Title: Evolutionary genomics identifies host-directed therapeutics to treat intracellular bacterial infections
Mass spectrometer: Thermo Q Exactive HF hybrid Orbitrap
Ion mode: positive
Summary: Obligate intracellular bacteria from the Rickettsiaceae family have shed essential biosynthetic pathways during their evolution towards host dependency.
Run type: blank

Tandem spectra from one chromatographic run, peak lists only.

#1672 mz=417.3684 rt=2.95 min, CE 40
strong (>30%): 67.055 81.071 83.087 93.070 95.086 107.086 109.102 228.196 301.802
medium (5-30%): 394.740

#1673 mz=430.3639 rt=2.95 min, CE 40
strong (>30%): 54.672 60.180 61.149 63.326 76.500 76.733 79.523 82.346 96.063 99.730 111.229 136.476 202.350 311.296

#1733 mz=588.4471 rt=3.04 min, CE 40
strong (>30%): 88.113
medium (5-30%): 127.897 174.809 207.011 301.774 301.814 377.397

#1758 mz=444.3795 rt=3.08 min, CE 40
strong (>30%): 59.061
weak (<5%): 237.843 301.783 382.048

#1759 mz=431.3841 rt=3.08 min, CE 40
strong (>30%): 52.020 55.055 76.076 95.086 175.149 179.133 301.774 301.807

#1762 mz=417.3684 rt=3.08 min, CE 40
strong (>30%): 55.055 67.055 68.923 69.071 81.071 83.086 88.113 95.087 97.103 175.150 301.786 374.360

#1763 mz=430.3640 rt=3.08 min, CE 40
strong (>30%): 52.495 55.598 62.050 62.649 68.876 82.718 104.369 130.613 301.780

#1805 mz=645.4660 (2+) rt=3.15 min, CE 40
strong (>30%): 89.061 133.087 177.113 221.138 301.799
medium (5-30%): 102.070 106.147 107.454 121.307 147.988

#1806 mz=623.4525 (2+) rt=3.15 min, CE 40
strong (>30%): 89.060 133.087 177.113
medium (5-30%): 87.045 117.092 165.553 199.126 258.488 301.795

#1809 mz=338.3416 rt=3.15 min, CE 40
strong (>30%): 57.071 69.071 83.086 101.061 321.316 338.341
medium (5-30%): 55.055 59.050 71.087 81.071 85.899 97.102 108.030 114.092 149.133 236.209 301.795

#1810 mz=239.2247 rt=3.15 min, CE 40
strong (>30%): 215.249

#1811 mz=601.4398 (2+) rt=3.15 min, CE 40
strong (>30%): 89.061 133.087 301.786
medium (5-30%): 98.881 103.673 120.122 127.774 141.593 177.112 215.884 220.536 309.913 434.052 988.799 1073.799

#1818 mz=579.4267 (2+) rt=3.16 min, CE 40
strong (>30%): 89.060 133.087
medium (5-30%): 161.738 177.113 217.826 301.799 469.236 795.935

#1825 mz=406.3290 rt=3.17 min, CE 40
strong (>30%): 301.784 360.326 406.328
medium (5-30%): 66.076 88.113 252.952 345.882 380.163

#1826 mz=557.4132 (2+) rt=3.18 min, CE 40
strong (>30%): 89.060 133.086
medium (5-30%): 100.817 102.129 112.529 301.774 301.808 372.234 626.985 976.193

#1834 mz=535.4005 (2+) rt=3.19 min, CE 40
strong (>30%): 89.060 133.087 301.789
medium (5-30%): 85.103 114.435 167.150 177.113 188.733 198.774 306.535 522.687 633.711 1032.925

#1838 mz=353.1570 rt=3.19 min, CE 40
strong (>30%): 353.158
medium (5-30%): 80.949 130.121 154.123 161.828 185.831 301.809

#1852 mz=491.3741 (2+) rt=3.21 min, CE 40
strong (>30%): 89.060 133.086 301.796
medium (5-30%): 68.337 71.086 73.029 86.023 86.643 118.252 125.948 131.459 150.660 155.099 177.113 199.127 277.828 362.222 503.308

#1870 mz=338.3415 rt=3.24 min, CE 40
strong (>30%): 55.055 57.071 69.071 81.071 83.086 97.102 301.781 321.317 338.340
medium (5-30%): 59.050 71.086 95.086 101.061 147.952 278.841 301.815 303.302

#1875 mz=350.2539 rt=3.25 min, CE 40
strong (>30%): 105.074 133.105 171.120 350.254
medium (5-30%): 56.050 74.097 77.043 107.052 113.060 115.094 135.084 151.097 156.119 218.157 301.808

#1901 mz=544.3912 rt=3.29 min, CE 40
strong (>30%): 88.113
weak (<5%): 70.945 206.166 334.694 374.975 432.513 469.825

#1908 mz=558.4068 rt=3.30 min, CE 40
strong (>30%): 102.128
medium (5-30%): 60.082 301.799 405.830

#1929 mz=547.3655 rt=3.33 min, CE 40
strong (>30%): 59.061
medium (5-30%): 301.800
weak (<5%): 120.993 161.111 459.548 484.018

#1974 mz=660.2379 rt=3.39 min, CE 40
strong (>30%): 301.787 660.241
medium (5-30%): 50.951 71.087 83.001 165.860 442.173

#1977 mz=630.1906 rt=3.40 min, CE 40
strong (>30%): 54.899 73.048 86.020 91.058 102.128 108.021 108.113 122.862 225.043 301.785 357.069

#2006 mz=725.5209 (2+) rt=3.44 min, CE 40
strong (>30%): 102.817 133.086 177.112 221.138 301.783 308.259 344.285 423.268 532.927 807.526 974.632

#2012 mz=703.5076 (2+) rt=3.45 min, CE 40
strong (>30%): 133.087 177.112 221.140
medium (5-30%): 105.362 158.689 301.776 301.808 1001.845 1124.634 1158.281 1405.153

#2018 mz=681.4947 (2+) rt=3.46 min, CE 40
strong (>30%): 133.086 177.113 301.788
medium (5-30%): 150.855 199.127 221.140 296.973 518.722 650.494 753.459 1240.686

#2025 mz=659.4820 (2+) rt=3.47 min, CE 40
strong (>30%): 133.086 177.112 301.806
medium (5-30%): 92.283 175.142 221.139 367.118 393.900 414.536 478.050 499.239 617.788 773.558 1050.041

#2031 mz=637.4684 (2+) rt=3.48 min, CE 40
strong (>30%): 89.060 133.087 177.113 301.795
medium (5-30%): 89.055 104.969 117.991 128.238 157.478 197.803 197.982 239.012 291.394 510.436 513.860

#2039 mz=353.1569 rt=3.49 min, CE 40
strong (>30%): 353.157
medium (5-30%): 301.792
weak (<5%): 80.949 91.950 112.872

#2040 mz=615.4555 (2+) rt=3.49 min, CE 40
strong (>30%): 89.060 133.086
medium (5-30%): 97.396 111.596 124.310 153.144 157.274 177.113 267.889 301.775 301.810 453.242 604.552 916.553

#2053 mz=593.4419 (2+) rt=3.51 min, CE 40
strong (>30%): 89.061 133.086 301.807
medium (5-30%): 85.102 87.045 93.395 129.615 177.113 190.849 221.137 276.360 339.218 358.274 575.165

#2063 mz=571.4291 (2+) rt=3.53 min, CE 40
strong (>30%): 89.060 133.086
medium (5-30%): 85.102 87.045 100.838 177.112 199.125 271.675 301.783 341.816 632.995

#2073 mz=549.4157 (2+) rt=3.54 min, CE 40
strong (>30%): 89.060 133.087
medium (5-30%): 80.055 80.949 85.102 86.023 90.089 104.650 122.434 158.445 171.092 177.112 210.023 327.987

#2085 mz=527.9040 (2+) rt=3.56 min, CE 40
strong (>30%): 89.060 133.086
medium (5-30%): 85.102 177.113 199.126 221.140 250.483 301.591 301.779 327.198 368.900 859.169

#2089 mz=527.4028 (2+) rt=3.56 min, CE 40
strong (>30%): 89.060 133.086
medium (5-30%): 73.029 85.102 87.045 121.308 177.113 199.126 206.298 221.137 881.101

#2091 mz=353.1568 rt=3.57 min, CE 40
strong (>30%): 353.157
medium (5-30%): 80.949 90.978 301.793
weak (<5%): 109.082 111.859 126.851 281.837

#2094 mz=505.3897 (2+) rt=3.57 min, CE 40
strong (>30%): 89.060 133.086
medium (5-30%): 71.087 121.564 177.113 221.139 301.809 431.127 473.985 624.119 833.901 977.021

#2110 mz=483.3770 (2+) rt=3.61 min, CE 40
strong (>30%): 89.060 133.086
medium (5-30%): 69.071 71.087 73.029 85.102 105.413 134.702 177.113 221.136 284.177 301.798 330.512 640.487 746.164
